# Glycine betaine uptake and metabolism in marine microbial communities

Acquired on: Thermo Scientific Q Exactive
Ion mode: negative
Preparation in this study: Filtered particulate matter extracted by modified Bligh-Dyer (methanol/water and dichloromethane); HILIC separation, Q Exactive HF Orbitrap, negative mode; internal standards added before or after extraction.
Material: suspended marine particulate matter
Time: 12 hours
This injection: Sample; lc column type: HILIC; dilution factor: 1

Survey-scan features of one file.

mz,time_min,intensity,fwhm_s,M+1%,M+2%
135.055,6.57,1.4e5,6,-,-
161.046,6.57,1.2e5,7,-,-
102.055,6.57,1.0e5,52,-,-
126.997,6.59,3.1e5,7,-,-
167.057,6.59,8.2e4,12,-,-
60.978,6.61,1.9e5,18,-,-
61.037,6.61,1.2e5,19,-,-
213.073,6.62,1.2e5,4,-,-
114.935,6.64,6.3e5,20,-,-
126.997,6.64,3.6e5,5,-,-
61.017,6.65,4.4e5,16,-,-
107.037,6.65,1.1e5,6,-,-
74.993,6.65,9.7e4,7,-,-
123.901,6.65,7.1e4,7,-,-
122.966,6.67,1.3e5,30,-,-
138.030,6.67,9.0e4,6,-,-
60.983,6.68,9.1e5,3,-,-
146.024,6.68,7.9e4,39,-,-
101.023,6.68,7.5e4,8,-,-
121.051,6.73,4.8e5,7,-,-
148.051,6.73,4.6e5,5,-,-
82.029,6.73,4.4e5,7,-,-
60.869,6.73,4.4e5,5,-,-
118.040,6.73,3.5e5,7,-,-
125.034,6.73,1.5e5,8,-,-
82.040,6.75,9.9e5,4,-,-
145.051,6.75,9.9e5,5,-,-
65.013,6.75,9.3e5,4,-,-
92.024,6.75,7.3e5,5,-,-
68.013,6.75,5.1e5,5,-,-
110.035,6.75,4.9e5,4,-,-
136.050,6.75,4.8e5,5,-,-
131.035,6.75,4.8e5,6,-,-
186.078,6.75,4.4e5,8,-,-
171.067,6.75,4.2e5,7,-,-
163.062,6.75,4.2e5,6,-,-
86.023,6.75,4.0e5,14,-,-
130.040,6.75,3.8e5,6,-,-
157.051,6.75,3.6e5,6,-,-
124.050,6.75,3.4e5,4,-,-
